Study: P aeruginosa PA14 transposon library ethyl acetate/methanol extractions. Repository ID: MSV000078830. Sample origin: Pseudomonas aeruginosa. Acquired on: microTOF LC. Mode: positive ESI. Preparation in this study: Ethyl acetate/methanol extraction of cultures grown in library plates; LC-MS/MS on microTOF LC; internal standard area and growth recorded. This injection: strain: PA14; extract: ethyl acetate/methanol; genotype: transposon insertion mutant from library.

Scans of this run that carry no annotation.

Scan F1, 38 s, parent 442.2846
(70.0679,10)
(116.0727,10)
(123.0630,9)
(130.0758,7)
(140.0713,9)
(147.0853,28)
(148.0857,8)
(157.1007,7)
(170.1360,10)
(179.1148,8)
(183.1571,43)
(184.1051,7)
(187.1018,9)
(196.0655,7)
(199.0724,9)
(209.0924,10)
(211.1432,56)
(213.1172,14)
(215.1361,10)
(227.0974,8)
(229.1603,14)
(230.1163,100)
(231.1596,12)
(244.1398,28)
(245.1367,9)
(285.9938,10)
(326.2143,15)
(329.1768,8)

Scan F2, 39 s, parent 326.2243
(70.0693,6)
(116.0768,24)
(120.0898,7)
(144.0334,7)
(146.0293,20)
(147.0324,7)
(165.0525,7)
(167.1227,8)
(172.0460,50)
(173.0545,6)
(180.0495,9)
(181.0649,9)
(184.1615,10)
(190.0314,26)
(196.0741,8)
(205.9699,5)
(213.1283,100)
(214.1272,7)
(215.1357,7)
(220.1326,8)
(227.0970,9)
(237.0992,8)
(245.9854,8)
(276.2039,6)
(283.0716,11)
(284.0670,6)
(301.0856,7)
(310.1004,10)

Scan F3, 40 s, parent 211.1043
(110.0744,14)
(139.1338,11)
(157.0845,13)
(168.0719,100)
(182.0871,13)
(183.0821,6)
(184.0915,14)
(195.0935,8)
(196.0640,31)
(197.0662,11)

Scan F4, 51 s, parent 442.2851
(70.0734,10)
(122.0612,8)
(130.0543,9)
(140.0758,19)
(148.0861,14)
(155.0544,7)
(169.1318,16)
(183.1518,16)
(195.0354,13)
(205.0386,13)
(211.1404,5)
(212.1127,15)
(213.0892,16)
(214.0907,14)
(215.1444,52)
(229.1521,10)
(230.1170,100)
(231.1149,12)
(244.1305,10)
(251.1420,12)
(266.1387,9)
(326.2080,14)
(331.1651,12)
(345.1893,7)
(349.1564,8)
(360.1524,12)
(371.2083,8)

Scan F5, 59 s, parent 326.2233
(70.0680,27)
(86.1050,7)
(99.0691,9)
(116.0713,15)
(117.0501,8)
(120.0552,9)
(121.0561,10)
(132.0830,7)
(144.0520,11)
(146.0305,24)
(147.0329,8)
(159.0806,8)
(166.0536,7)
(172.0440,16)
(190.0397,6)
(211.0952,7)
(213.1248,100)
(214.1236,5)
(220.1037,7)
(222.0919,9)
(235.1213,6)
(257.0862,9)

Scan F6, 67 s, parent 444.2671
(70.0678,18)
(86.0989,12)
(87.1073,7)
(139.0963,6)
(143.1246,7)
(147.0789,10)
(148.0856,6)
(169.1313,6)
(184.1112,16)
(185.1674,6)
(186.0828,8)
(187.1714,7)
(195.1292,9)
(197.0663,6)
(202.1274,9)
(212.1079,9)
(213.0897,9)
(215.1440,31)
(216.1656,6)
(225.9938,6)
(228.1069,7)
(230.1155,100)
(233.0699,22)
(244.1306,27)
(256.1359,7)
(316.1892,10)
(325.1411,6)
(401.2810,7)

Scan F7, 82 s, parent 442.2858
(70.0671,27)
(72.0882,6)
(116.0692,10)
(133.0660,6)
(157.1724,6)
(169.1394,5)
(173.1300,9)
(185.1687,12)
(186.1783,6)
(200.1294,12)
(201.1316,8)
(204.1260,6)
(213.0923,13)
(215.1357,9)
(230.1178,100)
(231.1146,17)
(232.1263,7)
(233.0659,7)
(244.1311,21)
(302.1372,10)
(325.2097,8)
(327.1828,6)
(328.1939,5)

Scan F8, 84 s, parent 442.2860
(72.0773,10)
(86.1012,8)
(130.0609,7)
(133.0761,8)
(147.0785,8)
(173.1250,9)
(185.1543,13)
(210.1253,7)
(213.0894,51)
(230.1177,100)
(231.1145,9)
(233.0720,11)
(244.1273,8)
(245.1459,10)
(372.1279,12)

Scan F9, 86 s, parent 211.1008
(106.0719,8)
(144.0791,5)
(168.0702,100)
(169.0729,21)
(181.0853,9)
(183.0956,44)
(184.0965,11)
(193.0741,7)
(196.0646,10)
(197.0748,10)

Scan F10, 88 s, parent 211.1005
(119.0860,11)
(123.0840,9)
(140.0527,8)
(152.1231,7)
(168.0723,100)
(169.0779,5)
(173.0332,10)
(178.1433,9)
(181.0735,20)
(183.0963,65)
(184.0947,8)
(194.1243,7)
(196.0669,78)
(197.0698,21)

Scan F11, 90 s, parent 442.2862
(70.0707,7)
(86.1017,11)
(116.0656,6)
(132.1045,4)
(163.0358,6)
(169.1312,5)
(173.1439,5)
(174.1332,5)
(184.1525,4)
(185.1013,8)
(185.1640,15)
(186.1696,6)
(189.0771,10)
(197.1287,6)
(202.1181,5)
(205.0924,6)
(213.0945,16)
(214.0985,6)
(215.1356,5)
(227.1065,12)
(229.1476,4)
(230.1173,100)
(231.1206,18)
(232.1146,5)
(233.0645,9)
(244.1303,21)
(326.1875,7)
(329.1826,8)

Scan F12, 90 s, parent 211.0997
(72.0449,5)
(110.0810,5)
(138.1280,5)
(142.0664,7)
(143.0639,4)
(156.0818,9)
(161.0802,5)
(167.1556,8)
(168.0704,100)
(169.0730,17)
(182.0956,6)
(183.0964,40)
(196.0655,41)
(197.0834,7)
(209.0735,7)

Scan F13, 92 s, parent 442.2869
(70.0572,3)
(86.1003,16)
(128.1131,4)
(130.0540,3)
(133.0662,8)
(139.0738,5)
(147.0806,15)
(173.1340,10)
(185.0981,4)
(185.1680,16)
(202.1366,5)
(213.0914,28)
(227.1125,5)
(229.1191,3)
(230.1179,100)
(231.1218,15)
(232.1246,4)
(233.0745,7)
(234.0809,4)
(244.1356,30)
(255.0558,4)
(261.1182,4)
(271.0690,4)
(291.1481,3)
(357.1696,3)

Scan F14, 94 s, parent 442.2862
(70.0679,3)
(86.0990,9)
(130.0540,4)
(133.0662,3)
(147.0806,7)
(151.0872,3)
(169.1343,4)
(173.1355,12)
(185.1691,11)
(213.0943,18)
(214.0939,5)
(227.1139,4)
(230.1164,100)
(231.1236,5)
(233.0714,19)
(244.1348,16)
(301.1524,4)
(328.1714,4)

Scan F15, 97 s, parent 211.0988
(84.9611,6)
(110.0743,6)
(138.0456,3)
(138.1280,4)
(154.0710,11)
(168.0730,100)
(169.0724,32)
(177.0558,5)
(179.0632,5)
(181.0905,4)
(182.0882,8)
(183.0956,48)
(184.0871,9)
(184.8065,3)
(193.0774,8)
(194.0619,3)
(196.0664,60)
(197.0717,16)

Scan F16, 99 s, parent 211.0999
(168.0713,100)
(169.0734,11)
(170.0759,7)
(181.0728,8)
(182.0860,6)
(183.0951,47)
(184.0994,6)
(196.0677,51)
(197.0701,12)
(197.1649,3)

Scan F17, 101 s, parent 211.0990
(79.0686,5)
(109.9944,4)
(120.9999,5)
(138.1140,4)
(141.0600,3)
(153.0683,5)
(162.0773,4)
(168.0703,100)
(169.0722,26)
(173.0671,3)
(182.0851,5)
(183.0976,30)
(184.1020,7)
(189.1128,4)
(193.0781,4)
(196.0656,50)
(197.0695,10)
(198.0730,5)

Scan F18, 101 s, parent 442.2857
(70.0696,11)
(86.0986,23)
(116.0435,5)
(128.1133,7)
(130.0554,11)
(133.0664,5)
(147.0791,42)
(169.1361,7)
(173.1313,19)
(183.1239,5)
(185.1728,13)
(197.1347,5)
(198.1270,10)
(209.0926,4)
(213.0997,22)
(227.1063,14)
(228.1104,5)
(230.1163,100)
(231.1223,14)
(233.0730,4)
(244.1317,74)
(246.1360,6)
(248.1403,4)
(261.1289,5)
(315.0487,4)
(331.2390,4)
(357.0857,6)
(368.1805,4)

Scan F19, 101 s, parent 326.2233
(70.0698,10)
(98.0628,5)
(116.0763,20)
(128.0844,5)
(146.0317,7)
(172.0539,9)
(181.1426,5)
(183.1471,8)
(194.0892,7)
(211.1439,4)
(213.1248,100)
(214.1319,10)
(215.0708,7)
(215.1418,11)
(219.0906,7)
(220.9533,4)
(236.0997,5)
(265.0475,5)
(274.1321,7)
(307.1336,6)

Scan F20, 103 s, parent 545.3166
(119.0824,12)
(140.0746,4)
(141.0651,4)
(153.1083,5)
(157.0524,4)
(167.0836,10)
(171.1133,5)
(181.0900,4)
(185.1035,4)
(194.0973,5)
(195.0802,12)
(199.1087,14)
(202.1099,4)
(203.1070,5)
(211.1001,4)
(215.1405,100)
(216.1483,9)
(230.1154,61)
(231.1141,4)
(233.0819,5)
(248.0991,6)
(249.0640,4)
(269.1521,5)
(298.1823,16)
(316.1985,11)
(317.1938,4)
(331.1675,15)
(380.1888,4)

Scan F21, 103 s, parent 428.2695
(70.0624,5)
(86.0985,10)
(87.1071,4)
(147.0779,21)
(157.1342,15)
(158.1326,6)
(169.1392,8)
(183.1464,6)
(185.0925,7)
(189.0958,4)
(198.1356,5)
(199.0755,8)
(199.1834,5)
(206.2533,4)
(213.0834,5)
(217.1196,12)
(227.0988,18)
(228.1097,5)
(244.1328,100)
(245.1336,18)
(246.1380,4)
(262.1280,4)
(314.1769,4)
(326.1758,4)
(363.0840,5)
(372.1650,7)

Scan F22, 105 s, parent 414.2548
(88.0557,5)
(116.0758,7)
(117.0773,5)
(128.9802,6)
(129.0961,7)
(130.0511,12)
(134.0680,7)
(138.0682,5)
(139.1188,6)
(147.0802,36)
(148.0047,7)
(148.0855,13)
(164.0631,6)
(169.1312,6)
(171.1266,6)
(183.0863,7)
(199.1297,7)
(213.1278,45)
(215.1372,5)
(219.0968,5)
(227.1046,27)
(229.1671,5)
(244.1341,100)
(245.1338,16)
(248.1497,7)
(274.0259,7)
(320.8448,8)
(370.1392,6)

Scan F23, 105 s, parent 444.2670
(70.0708,16)
(84.0412,12)
(87.0954,12)
(102.0538,10)
(116.0759,10)
(133.0661,13)
(145.0604,13)
(147.0790,20)
(151.0949,10)
(155.0856,11)
(158.0527,13)
(169.1353,18)
(173.1338,24)
(180.0884,14)
(182.0871,10)
(183.1467,13)
(201.1407,10)
(214.2112,14)
(227.1237,13)
(230.1141,100)
(231.1166,17)
(232.1141,11)
(239.1058,11)
(244.1278,82)
(244.2290,11)
(245.1334,16)
(326.1721,10)
(372.1902,15)

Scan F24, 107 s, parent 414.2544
(70.0681,9)
(86.0990,4)
(130.0593,6)
(143.1199,11)
(147.0797,28)
(149.0881,3)
(155.0859,4)
(213.1255,29)
(227.1038,16)
(244.1331,100)
(245.1357,14)

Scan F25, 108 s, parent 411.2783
(70.0693,10)
(102.0862,5)
(116.0744,11)
(121.0349,5)
(130.0613,4)
(136.0907,3)
(143.1408,5)
(147.0805,24)
(170.0612,4)
(171.1602,7)
(187.1454,6)
(201.0325,4)
(213.1286,100)
(214.1311,8)
(222.1391,3)
(225.1037,4)
(227.1029,9)
(244.1334,91)
(245.1367,3)
(251.1818,5)
(253.1760,5)
(271.0272,5)
(280.1488,6)
(306.1287,4)
(370.7287,6)
(389.2129,5)

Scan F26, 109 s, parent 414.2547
(70.0674,25)
(86.0989,8)
(87.0954,6)
(96.0469,4)
(101.0710,9)
(116.0748,13)
(130.0509,27)
(136.0831,5)
(143.1215,11)
(144.1205,5)
(147.0797,59)
(163.0848,5)
(171.1522,5)
(185.1275,6)
(186.0567,4)
(190.0779,4)
(209.1246,5)
(213.1259,90)
(214.1355,15)
(216.1093,6)
(227.1037,27)
(228.1261,4)
(235.1305,5)
(239.1157,4)
(244.1333,100)
(245.1281,17)
(324.1533,4)
(397.2306,5)

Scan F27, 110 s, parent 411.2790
(70.0678,17)
(72.0780,6)
(86.0989,11)
(116.0726,11)
(143.1246,4)
(147.0809,10)
(148.0778,5)
(159.0802,3)
(169.1478,5)
(171.1530,11)
(185.1015,3)
(186.1089,6)
(199.1038,4)
(209.0461,5)
(211.0972,3)
(213.1255,100)
(214.1318,14)
(215.1546,5)
(216.1749,3)
(219.0996,3)
(229.1575,5)
(235.1109,3)
(244.1314,22)
(282.1044,4)
(377.1752,5)
(377.2866,3)

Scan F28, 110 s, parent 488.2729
(70.0678,45)
(88.0438,11)
(103.0544,12)
(120.0829,24)
(173.0751,10)
(176.0481,9)
(181.0993,16)
(182.0470,33)
(198.1177,10)
(203.1064,16)
(217.1372,59)
(223.0709,11)
(227.1184,19)
(229.1551,66)
(241.0813,17)
(244.1328,100)
(245.1322,23)
(246.1355,10)
(281.0775,14)
(328.1238,19)
(341.1880,62)
(342.1816,16)
(357.6514,10)
(358.1820,12)
(364.1544,13)
(427.2263,13)
(465.1349,12)
(467.1994,10)

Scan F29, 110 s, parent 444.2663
(70.0710,11)
(84.0498,7)
(86.0989,15)
(98.0689,6)
(110.0811,6)
(130.0519,12)
(147.0780,29)
(166.0614,7)
(167.0816,9)
(173.1258,17)
(174.1250,7)
(183.1640,8)
(185.1677,28)
(200.1239,8)
(215.1421,14)
(221.0950,10)
(226.1183,7)
(227.1067,8)
(229.1285,6)
(230.1175,26)
(231.1045,33)
(244.1318,100)
(289.1175,9)
(297.1609,6)
(302.1530,9)
(331.1804,7)
(333.0507,7)
(441.1461,7)

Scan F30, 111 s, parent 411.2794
(70.0678,9)
(116.0755,16)
(171.1519,11)
(213.1266,100)
(214.1281,12)

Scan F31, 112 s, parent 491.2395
(101.0309,8)
(120.0872,11)
(122.0678,5)
(147.0779,8)
(156.0849,5)
(171.0823,26)
(182.0484,36)
(183.1535,10)
(195.1203,5)
(199.0748,11)
(203.1097,8)
(217.1341,30)
(218.1416,6)
(221.0625,11)
(227.1067,6)
(229.1592,100)
(230.1614,22)
(231.1606,7)
(235.0816,7)
(244.1261,25)
(245.1317,14)
(246.0534,13)
(263.0728,13)
(265.0781,5)
(341.1878,24)
(372.1779,6)
(376.1893,8)
(427.2127,6)

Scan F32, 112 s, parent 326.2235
(70.0678,6)
(84.0503,8)
(102.0603,6)
(116.0721,20)
(137.0067,5)
(139.0888,6)
(146.0371,7)
(172.0452,8)
(181.0821,6)
(182.1044,5)
(183.1562,18)
(184.1142,5)
(190.0411,10)
(190.1043,5)
(191.0280,6)
(197.0795,5)
(208.1071,8)
(209.0887,5)
(213.1257,100)
(215.1371,8)
(216.1468,6)
(217.1320,6)
(229.0899,6)
(230.1525,7)
(233.0725,8)
(251.1108,6)
(278.1143,6)
(297.1719,7)

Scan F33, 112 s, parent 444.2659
(70.0668,8)
(84.0822,10)
(130.0466,9)
(147.0809,44)
(148.1011,10)
(173.1314,45)
(174.1299,8)
(180.0799,9)
(183.1639,9)
(185.1796,9)
(188.0794,9)
(189.1299,9)
(197.1289,11)
(201.1276,14)
(217.1132,8)
(225.1225,10)
(226.1183,13)
(227.1026,36)
(228.1743,9)
(229.1229,17)
(230.1120,22)
(231.1051,33)
(233.0628,8)
(242.0919,10)
(244.1349,100)
(245.1223,35)
(257.1877,11)
(367.2385,10)

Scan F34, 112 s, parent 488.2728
(84.0880,12)
(99.0625,8)
(120.0870,13)
(126.0578,9)
(147.0811,15)
(167.0816,10)
(180.0714,8)
(182.0441,22)
(183.0533,10)
(183.1526,9)
(197.1289,8)
(202.0911,10)
(210.0334,8)
(217.1370,34)
(229.1589,100)
(230.1621,18)
(240.1000,8)
(244.1309,46)
(245.1342,45)
(246.0455,15)
(253.1250,8)
(262.1333,8)
(303.1577,10)
(308.1616,9)
(341.1865,70)
(342.1925,16)
(348.1791,8)
(410.1919,8)

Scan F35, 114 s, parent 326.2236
(70.0091,6)
(70.0678,12)
(86.0958,15)
(98.0625,7)
(110.0676,6)
(114.0962,6)
(115.0925,8)
(116.0726,29)
(130.0715,8)
(136.0783,11)
(138.0606,8)
(150.0622,8)
(169.0979,7)
(172.0408,16)
(174.0323,6)
(175.0597,10)
(183.1431,10)
(184.1572,10)
(190.0357,31)
(211.0599,9)
(213.1246,100)
(229.1515,20)
(247.1063,6)
(276.1826,7)
(278.0821,6)
(289.1713,7)
(320.1599,8)
(322.1819,7)

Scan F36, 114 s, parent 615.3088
(129.1044,13)
(150.0589,5)
(181.1019,4)
(195.1153,4)
(222.1272,8)
(234.1440,3)
(240.1394,13)
(247.1142,100)
(248.1148,7)
(249.1120,6)
(286.1478,4)
(333.1544,4)
(351.1678,9)
(369.1801,19)
(370.1771,4)
(466.2494,4)

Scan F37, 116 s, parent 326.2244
(70.0696,15)
(71.0745,5)
(84.0794,7)
(86.1003,11)
(98.0626,5)
(116.0739,25)
(126.0579,6)
(142.0969,6)
(143.1169,5)
(146.0292,5)
(165.1100,9)
(169.1396,6)
(172.0443,12)
(177.1069,6)
(183.1456,10)
(185.1743,6)
(190.0381,8)
(196.0636,6)
(199.1298,5)
(209.1014,6)
(211.1435,7)
(213.1263,100)
(214.1312,36)
(215.1391,8)
(222.1199,5)
(229.1512,14)
(232.1296,5)
(291.1914,7)

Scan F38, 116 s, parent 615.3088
(101.0646,4)
(132.1046,5)
(146.0602,4)
(150.0641,5)
(183.1554,4)
(195.1090,7)
(209.0948,8)
(222.1285,6)
(229.1605,6)
(240.1356,9)
(241.0899,8)
(244.1295,5)
(247.1162,100)
(248.1220,11)
(258.1157,5)
(327.1672,4)
(335.1014,4)
(339.2153,5)
(341.1926,5)
(351.9839,4)
(352.1634,5)
(358.1459,5)
(369.1745,15)
(369.2891,4)
(443.1836,4)
(446.2216,4)
(521.2717,4)
(596.2226,6)

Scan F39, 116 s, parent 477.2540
(101.0774,13)
(120.0899,6)
(150.0582,11)
(151.0650,48)
(157.0998,15)
(168.0700,36)
(177.0815,6)
(185.0929,6)
(189.0949,7)
(199.1118,8)
(201.1259,6)
(214.0573,23)
(215.0611,10)
(216.0396,7)
(219.0807,8)
(225.1034,7)
(229.1595,100)
(230.1621,20)
(237.1314,12)
(244.1295,7)
(249.0983,21)
(298.0957,7)
(312.1954,8)
(341.1614,12)
(369.2254,7)
(378.1402,18)
(379.1181,11)
(413.2348,9)

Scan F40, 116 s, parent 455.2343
(70.0679,18)
(102.0539,5)
(129.0672,5)
(130.0612,6)
(148.0701,5)
(153.1390,6)
(156.0716,5)
(167.0878,10)
(172.1121,6)
(183.1467,6)
(186.1263,6)
(190.1043,5)
(199.0938,5)
(209.0975,9)
(211.1402,6)
(212.9815,5)
(213.0869,10)
(215.1421,100)
(216.1412,19)
(222.0914,5)
(226.1331,11)
(227.1014,7)
(233.0921,6)
(241.0804,7)
(242.1912,5)
(245.1198,20)
(283.1332,6)
(351.1712,5)

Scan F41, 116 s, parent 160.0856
(91.0597,17)
(105.0474,28)
(115.0625,19)
(117.0642,100)
(118.0658,24)
(119.0722,15)
(130.0684,24)
(132.0494,20)

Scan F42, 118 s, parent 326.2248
(70.0678,21)
(86.0988,9)
(98.0609,3)
(116.0751,20)
(128.0479,4)
(146.0296,3)
(183.1518,10)
(185.1708,8)
(190.0400,6)
(191.0368,3)
(213.1280,100)
(214.1248,12)
(215.1425,5)
(229.1579,5)

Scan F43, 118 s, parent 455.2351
(70.0688,12)
(84.0470,8)
(102.0602,3)
(169.1368,7)
(181.1055,7)
(185.1707,3)
(195.0766,12)
(209.0931,5)
(210.1348,3)
(211.1432,4)
(213.0929,13)
(215.1436,100)
(216.1474,22)
(241.0818,3)
(242.0938,4)
(245.1172,6)
(277.2111,3)
(281.0878,3)

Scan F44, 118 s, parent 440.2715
(70.0678,40)
(116.0786,19)
(125.0742,14)
(158.0927,10)
(167.0823,12)
(169.1378,10)
(171.0804,20)
(181.0961,12)
(182.0870,9)
(183.1521,31)
(195.0731,17)
(196.0685,35)
(197.1299,13)
(200.1293,9)
(211.1427,28)
(212.1088,100)
(213.1046,9)
(214.0897,13)
(215.1314,14)
(227.0968,15)
(229.1545,47)
(230.1144,20)
(280.1695,15)
(307.1820,12)
(308.1613,12)
(327.1701,17)
(343.2010,9)
(366.6886,10)

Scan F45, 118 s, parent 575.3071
(101.0773,11)
(120.0842,29)
(155.0855,13)
(167.1264,16)
(183.1551,10)
(198.1168,12)
(213.1303,16)
(214.1212,18)
(215.1418,27)
(217.1367,100)
(226.1221,31)
(231.1169,15)
(234.1010,11)
(243.1044,14)
(244.1330,21)
(245.1334,32)
(258.0776,13)
(297.1606,13)
(314.1397,24)
(331.1671,39)
(404.1331,11)
(414.8264,10)
(428.2144,96)
(429.2172,19)
(445.2655,11)
(471.2308,11)
(477.1719,11)
(478.1472,10)

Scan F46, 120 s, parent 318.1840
(70.0675,63)
(84.0824,13)
(85.0785,11)
(102.0600,12)
(116.0723,11)
(120.0848,16)
(125.0770,23)
(129.1030,11)
(130.0703,23)
(135.0882,25)
(144.0484,12)
(147.1150,14)
(153.1058,44)
(162.0766,10)
(181.0981,11)
(188.0615,11)
(203.1207,18)
(212.1166,11)
(217.1296,14)
(227.1212,61)
(228.1194,32)
(244.1670,57)
(245.0959,12)
(256.1375,12)
(283.1513,11)
(300.1720,100)
(301.1724,18)
(302.1748,15)

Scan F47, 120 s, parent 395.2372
(70.0677,19)
(110.0766,42)
(143.1242,12)
(155.0969,48)
(168.0962,12)
(169.1088,10)
(183.1514,16)
(207.1329,10)
(211.0781,12)
(215.0979,12)
(217.1240,29)
(218.1282,15)
(219.1273,11)
(220.1180,10)
(229.1569,17)
(245.1152,13)
(247.1260,12)
(249.0994,45)
(251.1534,12)
(266.1302,100)
(267.1291,20)
(296.0623,15)
(306.1722,10)
(314.1610,10)
(318.1551,11)
(321.1868,11)
(327.1548,22)
(346.1829,15)

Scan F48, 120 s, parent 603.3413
(136.0806,7)
(147.0782,15)
(169.1342,10)
(197.1302,21)
(198.1336,4)
(227.1029,6)
(229.1555,3)
(231.0985,4)
(233.1347,9)
(244.1322,100)
(245.1224,6)
(246.1349,3)
(261.1266,10)
(360.2016,7)
(407.1951,5)
(504.2502,4)

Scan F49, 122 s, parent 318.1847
(70.0669,25)
(84.0818,36)
(102.0944,7)
(103.0570,7)
(120.0852,19)
(125.0734,13)
(129.1039,7)
(130.0755,12)
(135.0957,11)
(140.1431,6)
(144.1022,5)
(147.1125,15)
(153.1025,26)
(181.0983,32)
(188.0792,5)
(203.1162,6)
(217.1351,15)
(227.1220,53)
(228.1292,8)
(235.1302,6)
(244.1685,36)
(245.1393,11)
(255.1174,23)
(256.1184,8)
(282.1549,6)
(283.1440,6)
(300.1747,100)
(301.1741,17)

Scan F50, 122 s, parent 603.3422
(136.0774,6)
(147.0780,16)
(169.1380,10)
(197.1297,19)
(227.1063,5)
(233.1325,8)
(244.1334,100)
(245.1322,9)
(261.1250,5)
(360.1954,5)
(407.1982,6)
(504.2490,8)

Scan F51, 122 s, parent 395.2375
(70.0678,30)
(110.0744,100)
(133.0807,8)
(155.0978,72)
(156.0979,9)
(160.0785,10)
(168.0966,18)
(171.0848,11)
(176.0850,8)
(176.8014,11)
(181.1077,8)
(199.1026,20)
(207.1220,14)
(217.1223,59)
(223.0326,9)
(245.1198,21)
(246.1252,11)
(248.1160,13)
(249.0998,23)
(249.1714,9)
(266.1289,81)
(267.1359,12)
(296.1724,19)
(302.1730,24)
(314.1667,11)
(328.1403,22)
(339.2076,9)
(363.1681,9)
